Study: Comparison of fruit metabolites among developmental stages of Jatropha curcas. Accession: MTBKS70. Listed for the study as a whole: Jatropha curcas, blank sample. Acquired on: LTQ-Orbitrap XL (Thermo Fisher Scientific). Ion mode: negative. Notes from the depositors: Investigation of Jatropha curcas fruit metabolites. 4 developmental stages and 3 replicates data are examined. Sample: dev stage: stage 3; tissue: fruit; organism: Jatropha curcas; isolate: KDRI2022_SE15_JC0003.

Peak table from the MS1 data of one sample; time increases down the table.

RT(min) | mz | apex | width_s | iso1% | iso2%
8.51 | 225.072 | 6.8e4 | 66 | - | -
8.51 | 416.089 | 6.8e4 | 51 | - | -
8.54 | 698.213 | 2.8e5 | 54 | - | -
8.54 | 442.924 | 2.2e5 | 49 | 22 | 20
8.54 | 331.066 | 2.0e5 | 40 | - | -
8.54 | 179.058 | 1.4e5 | 25 | - | -
8.54 | 571.070 | 1.3e5 | 51 | - | -
8.54 | 242.051 | 1.2e5 | 21 | - | -
8.54 | 208.063 | 9.5e4 | 26 | - | -
8.54 | 386.075 | 9.4e4 | 37 | - | -
8.54 | 350.109 | 7.7e4 | 9 | - | -
8.54 | 411.097 | 7.6e4 | 54 | - | -
8.54 | 396.103 | 6.9e4 | 25 | - | -
8.56 | 215.032 | 6.5e5 | 48 | - | -
8.56 | 277.023 | 7.8e4 | 46 | - | -
8.59 | 133.050 | 2.8e5 | 21 | - | -
8.59 | 313.113 | 9.5e4 | 12 | - | -
8.59 | 1135.654 | 7.4e4 | 56 | - | -
8.65 | 510.153 | 8.6e4 | 44 | - | -
8.68 | 111.009 | 5.2e5 | 9 | - | -
8.74 | 1051.284 | 7.4e4 | 71 | - | -
8.77 | 269.087 | 3.4e5 | 21 | - | -
8.80 | 578.083 | 7.9e4 | 31 | - | -
8.83 | 533.134 | 1.3e5 | 27 | 22 | -
8.86 | 191.013 | 8.0e4 | 19 | - | -
8.88 | 1022.347 | 3.4e5 | 24 | - | -
8.88 | 173.009 | 2.3e5 | 24 | - | -
8.88 | 597.054 | 1.2e5 | 17 | - | -
8.88 | 199.060 | 8.0e4 | 20 | - | -
8.91 | 288.986 | 2.0e5 | 22 | - | -
8.91 | 627.983 | 1.1e5 | 12 | - | -
8.91 | 523.092 | 1.1e5 | 27 | 34 | -
8.91 | 436.965 | 8.3e4 | 19 | - | -
8.91 | 234.983 | 8.1e4 | 27 | - | -
8.94 | 421.001 | 6.7e5 | 22 | 12 | -
8.94 | 405.027 | 4.4e5 | 22 | 12 | -
8.94 | 805.414 | 3.8e5 | 24 | 45 | -
8.94 | 407.003 | 2.0e5 | 22 | - | -
8.94 | 435.957 | 1.3e5 | 24 | - | -
8.97 | 129.019 | 5.2e5 | 27 | 9 | -
8.97 | 613.027 | 2.0e5 | 19 | 22 | -
8.97 | 191.022 | 1.6e5 | 19 | - | -
8.97 | 1023.350 | 1.2e5 | 20 | 25 | -
8.97 | 191.024 | 1.1e5 | 19 | - | -
8.97 | 599.030 | 7.8e4 | 17 | - | -
8.97 | 628.991 | 7.7e4 | 15 | - | -
9.00 | 191.014 | 1.1e5 | 12 | - | -
9.00 | 191.025 | 8.4e4 | 17 | - | -
9.02 | 191.013 | 1.2e5 | 14 | - | -
9.05 | 274.980 | 1.0e5 | 34 | - | -
9.05 | 259.006 | 6.9e4 | 36 | - | -
9.20 | 562.109 | 6.9e4 | 40 | - | -
9.25 | 1320.650 | 1.0e5 | 37 | - | -
9.28 | 699.205 | 8.9e4 | 14 | - | -
9.31 | 400.028 | 1.3e5 | 32 | - | -
9.31 | 510.153 | 9.3e4 | 35 | - | -
9.31 | 188.056 | 9.0e4 | 11 | - | -
9.31 | 1450.793 | 7.2e4 | 33 | 49 | -
9.34 | 384.078 | 2.1e5 | 33 | - | -
9.34 | 217.029 | 1.4e5 | 30 | - | -
9.34 | 865.295 | 1.2e5 | 37 | - | -
9.34 | 112.985 | 1.0e5 | 33 | - | -
9.34 | 1321.645 | 9.3e4 | 31 | - | -
9.37 | 1147.689 | 1.4e5 | 40 | 27 | -
9.40 | 215.032 | 5.4e5 | 32 | - | -
9.40 | 225.057 | 1.5e5 | 19 | - | -
9.43 | 225.055 | 1.4e5 | 12 | - | -
9.43 | 386.075 | 8.4e4 | 28 | - | -
9.46 | 833.356 | 9.8e4 | 40 | 41 | -
9.46 | 242.051 | 8.1e4 | 25 | - | -
9.46 | 432.062 | 7.0e4 | 30 | - | -
9.49 | 440.927 | 5.6e5 | 35 | 21 | 42
9.49 | 1145.683 | 4.9e5 | 42 | - | -
9.49 | 1178.427 | 3.1e5 | 35 | 65 | -
9.49 | 962.496 | 1.7e5 | 12 | - | -
9.49 | 1448.786 | 1.6e5 | 32 | 86 | -
9.49 | 199.060 | 7.9e4 | 11 | - | -
9.49 | 411.097 | 7.1e4 | 28 | - | -
9.52 | 697.210 | 8.0e5 | 32 | - | -
9.52 | 438.930 | 4.0e5 | 35 | 18 | -
9.52 | 128.959 | 1.4e5 | 35 | - | -
9.52 | 1049.287 | 1.3e5 | 30 | - | -
9.52 | 774.237 | 8.2e4 | 9 | - | -
9.55 | 471.134 | 4.9e5 | 9 | 19 | -
9.55 | 605.192 | 3.1e5 | 7 | 20 | -
9.55 | 438.096 | 1.4e5 | 32 | - | -
9.55 | 225.067 | 1.1e5 | 45 | - | -
9.55 | 572.064 | 8.9e4 | 32 | - | -
9.58 | 337.077 | 6.1e5 | 7 | - | -
9.58 | 346.055 | 4.8e5 | 7 | - | -
9.58 | 304.112 | 1.7e5 | 37 | - | -
9.58 | 721.202 | 1.6e5 | 9 | - | -
9.61 | 429.124 | 2.1e5 | 5 | - | -
9.61 | 381.103 | 1.9e5 | 7 | - | -
9.61 | 335.098 | 1.5e5 | 7 | - | -
9.64 | 854.126 | 5.3e5 | 7 | 29 | -
9.64 | 135.030 | 2.5e5 | 7 | - | -
9.64 | 313.113 | 1.9e5 | 5 | - | -
9.64 | 225.057 | 1.7e5 | 14 | - | -
9.64 | 695.187 | 9.8e4 | 7 | - | -
9.64 | 179.052 | 9.3e4 | 68 | - | -
9.64 | 251.077 | 9.2e4 | 14 | - | -
9.64 | 538.081 | 8.0e4 | 7 | - | -
9.64 | 160.061 | 7.9e4 | 9 | - | -
9.64 | 145.050 | 6.9e4 | 5 | - | -
9.64 | 141.019 | 6.9e4 | 49 | - | -
9.66 | 915.245 | 2.1e5 | 7 | - | -
9.69 | 395.046 | 7.0e5 | 7 | - | -
9.69 | 523.092 | 2.5e5 | 10 | 30 | -
9.69 | 147.030 | 2.4e5 | 19 | - | -
9.69 | 191.013 | 1.2e5 | 10 | - | -
9.69 | 191.029 | 8.4e4 | 7 | - | -
9.69 | 191.010 | 7.7e4 | 7 | - | -
9.72 | 129.019 | 8.3e5 | 12 | 4 | -
9.72 | 421.001 | 6.7e5 | 10 | - | -
9.72 | 405.028 | 6.0e5 | 10 | 12 | -
9.72 | 805.414 | 4.9e5 | 12 | 55 | 9
9.72 | 173.009 | 3.0e5 | 10 | - | -
9.72 | 613.027 | 2.9e5 | 7 | - | -
9.72 | 288.986 | 2.4e5 | 10 | - | -
9.72 | 597.054 | 2.0e5 | 8 | - | -
9.72 | 627.983 | 1.7e5 | 8 | - | -
9.72 | 628.991 | 1.5e5 | 8 | - | -
9.72 | 997.440 | 1.0e5 | 8 | - | -
9.72 | 533.134 | 8.9e4 | 14 | - | -
9.75 | 407.004 | 3.5e5 | 8 | - | -
9.75 | 435.957 | 1.6e5 | 8 | 37 | -
9.75 | 599.030 | 1.2e5 | 8 | - | -
9.75 | 913.229 | 7.6e4 | 8 | - | -
9.89 | 265.970 | 8.3e4 | 203 | - | -
9.89 | 199.059 | 7.2e4 | 38 | - | -
9.92 | 1135.654 | 8.3e4 | 58 | - | -
9.92 | 225.051 | 8.1e4 | 58 | - | -
9.92 | 235.045 | 8.0e4 | 16 | - | -
9.98 | 119.035 | 4.1e5 | 26 | - | -
9.98 | 159.030 | 3.3e5 | 16 | - | -
9.98 | 255.071 | 8.0e4 | 34 | - | -
10.01 | 401.021 | 5.2e5 | 152 | - | -
10.01 | 160.061 | 3.6e5 | 14 | - | -
10.04 | 128.959 | 1.4e5 | 93 | - | -
10.04 | 322.122 | 1.4e5 | 81 | - | -
10.04 | 268.961 | 1.0e5 | 51 | - | -
10.04 | 190.928 | 6.7e4 | 23 | - | -
10.07 | 399.024 | 8.0e5 | 113 | - | -
10.07 | 387.113 | 1.7e5 | 99 | - | -
10.07 | 446.068 | 7.5e4 | 116 | - | -
10.10 | 438.096 | 1.3e5 | 62 | - | -
10.10 | 402.025 | 8.9e4 | 77 | - | -
10.10 | 257.175 | 8.0e4 | 83 | - | -
10.13 | 331.066 | 5.4e5 | 14 | 18 | -
10.13 | 438.930 | 4.6e5 | 162 | - | -
10.13 | 876.327 | 3.7e5 | 165 | - | -
10.13 | 529.167 | 3.2e5 | 107 | 17 | -
10.13 | 1448.786 | 2.2e5 | 111 | - | -
10.13 | 477.143 | 9.6e4 | 14 | - | -
10.13 | 225.069 | 9.4e4 | 31 | - | -
10.13 | 680.174 | 8.3e4 | 14 | - | -
10.13 | 283.103 | 7.1e4 | 11 | - | -
10.16 | 1146.687 | 4.3e5 | 164 | 36 | -
10.19 | 133.050 | 2.3e5 | 26 | - | -
10.19 | 350.109 | 7.3e4 | 86 | - | -
10.21 | 219.965 | 4.9e5 | 280 | - | -
10.21 | 221.962 | 3.0e5 | 280 | - | -
10.21 | 384.078 | 3.0e5 | 160 | 18 | 39
10.21 | 350.097 | 2.8e5 | 162 | - | -
10.21 | 242.051 | 2.2e5 | 37 | - | -
10.21 | 865.294 | 1.3e5 | 160 | - | -
10.24 | 1145.683 | 6.0e5 | 164 | - | -
10.24 | 1180.432 | 9.2e4 | 28 | - | -
10.24 | 140.986 | 8.1e4 | 58 | - | -
10.27 | 403.018 | 1.0e5 | 60 | - | -
10.30 | 215.032 | 6.0e5 | 69 | 9 | 37
10.30 | 269.051 | 1.2e5 | 37 | - | -
10.33 | 225.057 | 2.3e5 | 12 | - | -
10.39 | 204.087 | 2.7e5 | 12 | - | -
10.39 | 660.396 | 2.4e5 | 164 | - | -
10.39 | 411.097 | 1.1e5 | 51 | - | -
10.39 | 530.160 | 8.8e4 | 39 | - | -
10.42 | 119.035 | 4.0e5 | 14 | - | -
10.42 | 699.217 | 8.2e4 | 32 | - | -
10.42 | 432.062 | 7.0e4 | 106 | - | -
10.45 | 649.364 | 7.4e4 | 58 | - | -
10.45 | 553.195 | 7.0e4 | 9 | - | -
10.45 | 577.438 | 6.8e4 | 34 | - | -
10.48 | 128.035 | 5.5e5 | 14 | - | -
10.48 | 442.924 | 2.9e5 | 164 | 20 | -
10.48 | 1319.646 | 1.9e5 | 159 | - | -
10.48 | 209.055 | 9.5e4 | 88 | - | -
10.51 | 1179.430 | 2.4e5 | 164 | - | -
10.51 | 225.057 | 2.1e5 | 34 | - | -
10.51 | 308.098 | 1.7e5 | 12 | - | -
10.51 | 477.143 | 1.3e5 | 14 | - | -
10.51 | 400.028 | 1.3e5 | 72 | - | -
10.51 | 202.072 | 9.6e4 | 37 | - | -
10.63 | 570.067 | 6.9e5 | 162 | - | -
10.63 | 698.213 | 3.7e5 | 159 | - | -
10.63 | 572.064 | 1.5e5 | 127 | 28 | -
10.63 | 1320.650 | 1.5e5 | 65 | - | -
10.63 | 1136.658 | 7.5e4 | 56 | 43 | -
10.68 | 119.035 | 4.5e5 | 25 | - | -
10.68 | 1322.647 | 9.0e4 | 116 | - | -
10.74 | 389.072 | 1.0e5 | 14 | - | -
10.74 | 481.061 | 6.9e4 | 26 | - | -
10.77 | 225.067 | 9.8e4 | 51 | - | -
10.77 | 169.025 | 7.5e4 | 12 | - | -
10.83 | 304.112 | 2.0e5 | 160 | - | -
10.83 | 208.063 | 1.1e5 | 120 | - | -
10.83 | 172.061 | 7.0e4 | 23 | - | -
10.86 | 199.063 | 7.3e4 | 18 | - | -
10.89 | 659.393 | 6.7e5 | 164 | - | -
10.89 | 281.035 | 1.3e5 | 34 | - | -
10.92 | 962.496 | 1.8e5 | 160 | - | -
10.92 | 112.985 | 1.5e5 | 160 | - | -
10.95 | 225.057 | 2.5e5 | 11 | - | -
10.98 | 569.073 | 2.8e5 | 162 | - | -
10.98 | 161.960 | 1.1e5 | 12 | - | -
10.98 | 416.088 | 1.1e5 | 76 | - | -
11.01 | 174.956 | 7.3e4 | 58 | - | -
11.07 | 1178.427 | 4.1e5 | 162 | - | -
11.07 | 129.019 | 1.9e5 | 14 | - | -
11.07 | 225.065 | 1.7e5 | 18 | - | -
11.10 | 1450.790 | 1.0e5 | 25 | - | -
11.13 | 173.009 | 2.9e5 | 14 | - | -
11.18 | 577.260 | 6.7e4 | 18 | - | -
11.27 | 179.052 | 7.4e4 | 14 | - | -
11.30 | 266.964 | 5.7e5 | 275 | - | -
11.30 | 395.110 | 2.5e5 | 160 | - | -
11.30 | 1050.290 | 8.1e4 | 143 | - | -
11.33 | 222.956 | 5.9e5 | 282 | - | -
11.33 | 833.356 | 1.1e5 | 160 | 63 | -
11.36 | 383.011 | 7.3e4 | 99 | - | -
11.39 | 440.927 | 6.1e5 | 160 | - | -
11.42 | 204.087 | 1.3e5 | 11 | - | -
11.42 | 199.059 | 8.1e4 | 104 | - | -
11.45 | 326.012 | 1.8e5 | 11 | - | -
11.51 | 221.030 | 2.0e5 | 12 | - | -
11.51 | 130.051 | 1.0e5 | 11 | - | -
11.54 | 1321.646 | 1.3e5 | 162 | - | -
11.54 | 189.040 | 1.2e5 | 32 | - | -
11.54 | 877.329 | 1.1e5 | 162 | - | -
11.57 | 225.067 | 1.2e5 | 26 | - | -
11.60 | 465.098 | 7.0e4 | 14 | - | -
11.63 | 306.057 | 4.2e5 | 11 | 7 | -
11.63 | 188.056 | 2.2e5 | 11 | - | -
11.63 | 523.107 | 9.3e4 | 9 | - | -
11.63 | 145.050 | 7.6e4 | 19 | - | -
11.63 | 341.029 | 7.6e4 | 11 | - | -
11.63 | 357.054 | 7.2e4 | 9 | - | -
11.63 | 432.124 | 6.8e4 | 7 | - | -
11.65 | 205.035 | 3.2e5 | 11 | - | -
11.65 | 333.057 | 1.9e5 | 9 | - | -
11.65 | 111.020 | 1.6e5 | 12 | - | -
11.65 | 200.056 | 1.5e5 | 9 | - | -
11.65 | 110.025 | 1.0e5 | 7 | - | -
11.65 | 467.024 | 8.4e4 | 12 | - | -
11.68 | 1051.284 | 1.1e5 | 57 | - | -
11.71 | 361.088 | 2.6e5 | 11 | - | -
11.71 | 323.098 | 1.2e5 | 11 | - | -
11.71 | 391.098 | 9.1e4 | 11 | - | -
11.74 | 187.024 | 2.3e5 | 28 | - | -
11.74 | 765.228 | 1.4e5 | 9 | - | -
11.77 | 737.234 | 3.2e5 | 7 | - | -
11.77 | 265.092 | 7.2e4 | 7 | - | -
11.80 | 225.057 | 1.9e5 | 7 | - | -
11.83 | 297.082 | 5.3e5 | 12 | 11 | -
11.83 | 731.413 | 1.2e5 | 12 | 38 | -
11.83 | 338.985 | 1.1e5 | 14 | - | -
11.86 | 118.022 | 2.3e5 | 12 | - | -
11.86 | 336.988 | 2.2e5 | 12 | - | -
11.86 | 947.344 | 2.0e5 | 12 | 45 | -
11.86 | 235.045 | 8.4e4 | 14 | - | -
11.86 | 449.092 | 7.8e4 | 11 | - | -
11.89 | 179.043 | 7.0e4 | 91 | - | -
11.92 | 186.040 | 1.7e5 | 11 | - | -
11.92 | 225.054 | 1.0e5 | 11 | - | -
11.95 | 142.051 | 3.4e5 | 14 | - | -
11.95 | 325.113 | 1.4e5 | 12 | - | -
11.95 | 182.993 | 1.2e5 | 7 | - | -
11.95 | 535.149 | 9.0e4 | 11 | - | -
11.98 | 699.217 | 7.9e4 | 39 | - | -
12.01 | 221.030 | 1.9e5 | 19 | - | -
12.04 | 346.055 | 3.2e5 | 7 | - | -
12.07 | 513.144 | 4.0e5 | 14 | 23 | -
12.07 | 1449.790 | 1.8e5 | 162 | - | -
12.07 | 164.950 | 1.6e5 | 279 | - | -
12.07 | 574.078 | 1.3e5 | 18 | - | -
12.07 | 360.129 | 8.1e4 | 9 | - | -
12.07 | 699.205 | 7.8e4 | 46 | 47 | -
12.10 | 897.270 | 2.2e5 | 11 | 34 | -
12.10 | 180.066 | 1.8e5 | 7 | - | -
12.13 | 571.070 | 1.8e5 | 162 | - | -
12.13 | 225.067 | 1.1e5 | 28 | - | -
12.13 | 439.933 | 8.5e4 | 42 | - | -
12.16 | 506.150 | 2.3e5 | 12 | - | -
12.16 | 1049.287 | 1.8e5 | 162 | - | -
12.16 | 441.931 | 1.1e5 | 42 | - | -
12.18 | 685.181 | 3.7e5 | 28 | 28 | 7
12.18 | 332.070 | 3.2e5 | 9 | - | -
12.18 | 963.499 | 1.1e5 | 69 | - | -
12.18 | 523.185 | 9.3e4 | 16 | - | -
12.18 | 551.035 | 8.5e4 | 14 | - | -
12.21 | 174.077 | 6.5e5 | 12 | 8 | -
12.21 | 204.087 | 9.8e4 | 9 | - | -
12.24 | 179.058 | 1.5e5 | 19 | - | -
12.27 | 381.014 | 1.7e5 | 23 | - | -
12.27 | 242.066 | 1.2e5 | 18 | - | -
12.27 | 835.352 | 8.1e4 | 34 | 37 | -
12.27 | 260.023 | 7.8e4 | 11 | - | -
12.30 | 510.154 | 5.4e5 | 11 | 21 | -
12.30 | 133.050 | 4.4e5 | 9 | - | -
12.30 | 341.108 | 1.7e5 | 9 | - | -
12.30 | 241.038 | 1.5e5 | 7 | - | -
12.30 | 383.011 | 1.2e5 | 19 | - | -
12.30 | 779.244 | 7.3e4 | 27 | - | -
12.33 | 295.066 | 3.4e5 | 12 | - | -
12.33 | 334.972 | 3.3e5 | 12 | 12 | 74
12.33 | 323.098 | 1.7e5 | 12 | - | -
12.33 | 231.014 | 1.5e5 | 9 | - | -
12.33 | 945.329 | 1.3e5 | 11 | 38 | -
12.33 | 648.206 | 1.0e5 | 14 | - | -
12.36 | 161.009 | 3.5e5 | 11 | - | -
12.39 | 615.197 | 7.2e5 | 7 | 20 | -
12.39 | 302.065 | 3.8e5 | 7 | - | -
12.39 | 486.057 | 3.6e5 | 9 | 14 | 59
12.39 | 382.100 | 3.2e5 | 7 | - | -
12.39 | 329.085 | 1.7e5 | 7 | - | -
12.39 | 225.056 | 1.5e5 | 33 | - | -
12.39 | 225.068 | 8.9e4 | 31 | - | -
12.42 | 134.047 | 2.7e5 | 9 | - | -
12.42 | 147.066 | 1.7e5 | 7 | - | -
12.42 | 339.129 | 1.5e5 | 12 | - | -
12.42 | 231.098 | 8.8e4 | 10 | - | -
12.42 | 781.181 | 8.1e4 | 9 | - | -
12.42 | 266.089 | 7.9e4 | 7 | - | -
12.42 | 969.292 | 7.5e4 | 10 | - | -
12.45 | 647.202 | 4.4e5 | 16 | - | -
12.45 | 297.118 | 3.4e5 | 9 | - | -
12.45 | 598.162 | 2.1e5 | 8 | - | -
12.45 | 661.181 | 8.1e4 | 10 | - | -
12.48 | 169.014 | 3.2e5 | 7 | - | -
12.48 | 205.035 | 1.6e5 | 14 | - | -
12.48 | 515.066 | 1.4e5 | 24 | - | -
12.48 | 447.077 | 1.0e5 | 12 | - | -
12.48 | 309.118 | 8.6e4 | 14 | - | -
12.51 | 537.108 | 1.5e5 | 7 | - | -
12.51 | 945.460 | 1.4e5 | 15 | - | -
12.51 | 671.202 | 1.3e5 | 7 | - | -
12.51 | 399.053 | 1.1e5 | 7 | - | -
12.51 | 445.059 | 1.1e5 | 8 | - | -
12.51 | 430.991 | 9.2e4 | 8 | - | -
12.51 | 847.140 | 8.7e4 | 8 | - | -
12.51 | 415.027 | 6.8e4 | 8 | - | -
12.53 | 421.061 | 6.5e5 | 29 | - | -
12.53 | 429.033 | 2.3e5 | 11 | - | -
12.53 | 701.095 | 1.4e5 | 10 | - | -
12.53 | 641.192 | 1.3e5 | 8 | - | -
12.53 | 685.121 | 1.1e5 | 13 | - | -
12.53 | 523.093 | 9.2e4 | 26 | - | -
12.53 | 429.043 | 7.8e4 | 16 | - | -
12.56 | 1161.392 | 2.4e5 | 14 | - | -
12.56 | 661.125 | 1.5e5 | 21 | - | -
12.56 | 753.135 | 1.2e5 | 14 | - | -
12.56 | 883.109 | 9.8e4 | 24 | - | -
12.56 | 1277.536 | 9.6e4 | 21 | - | -
12.56 | 825.192 | 8.1e4 | 14 | - | -
12.58 | 1012.248 | 4.2e5 | 24 | 46 | 13
12.58 | 123.009 | 6.9e4 | 8 | - | -
12.61 | 151.004 | 3.7e5 | 14 | - | -
12.61 | 334.074 | 2.1e5 | 24 | - | -
12.61 | 331.082 | 1.8e5 | 21 | - | -
12.61 | 1344.322 | 1.2e5 | 19 | 54 | -
12.61 | 1335.805 | 1.1e5 | 16 | 103 | -
12.61 | 331.099 | 7.1e4 | 21 | - | -
12.64 | 331.074 | 4.7e5 | 19 | - | -
12.64 | 664.118 | 2.6e5 | 14 | - | -
12.64 | 331.051 | 2.0e5 | 19 | - | -
12.64 | 663.102 | 2.0e5 | 22 | 45 | -
12.66 | 331.055 | 4.1e5 | 16 | - | -
12.66 | 667.150 | 1.6e5 | 17 | - | -
12.66 | 701.113 | 1.6e5 | 22 | - | -
12.66 | 663.253 | 1.1e5 | 13 | - | -
12.66 | 331.027 | 9.7e4 | 19 | - | -
12.66 | 331.096 | 9.0e4 | 17 | - | -
12.66 | 663.240 | 7.6e4 | 13 | - | -
12.66 | 1278.537 | 7.4e4 | 21 | - | -
12.66 | 1210.235 | 7.3e4 | 13 | 76 | -
12.66 | 663.016 | 7.2e4 | 16 | - | -
12.66 | 995.160 | 7.2e4 | 8 | - | -
12.66 | 331.102 | 7.0e4 | 17 | - | -
12.66 | 331.032 | 6.8e4 | 22 | - | -
12.69 | 663.108 | 3.5e5 | 16 | 25 | -
12.69 | 614.158 | 2.8e5 | 11 | 28 | -
12.69 | 946.231 | 2.8e5 | 11 | 31 | -
12.69 | 271.045 | 2.6e5 | 24 | - | -
12.69 | 663.068 | 1.9e5 | 17 | 32 | -
12.69 | 663.204 | 1.8e5 | 17 | - | -
12.69 | 331.079 | 1.7e5 | 24 | - | -
12.69 | 663.078 | 1.7e5 | 16 | - | -
12.69 | 331.085 | 1.6e5 | 19 | - | -
12.69 | 331.048 | 1.5e5 | 22 | - | -
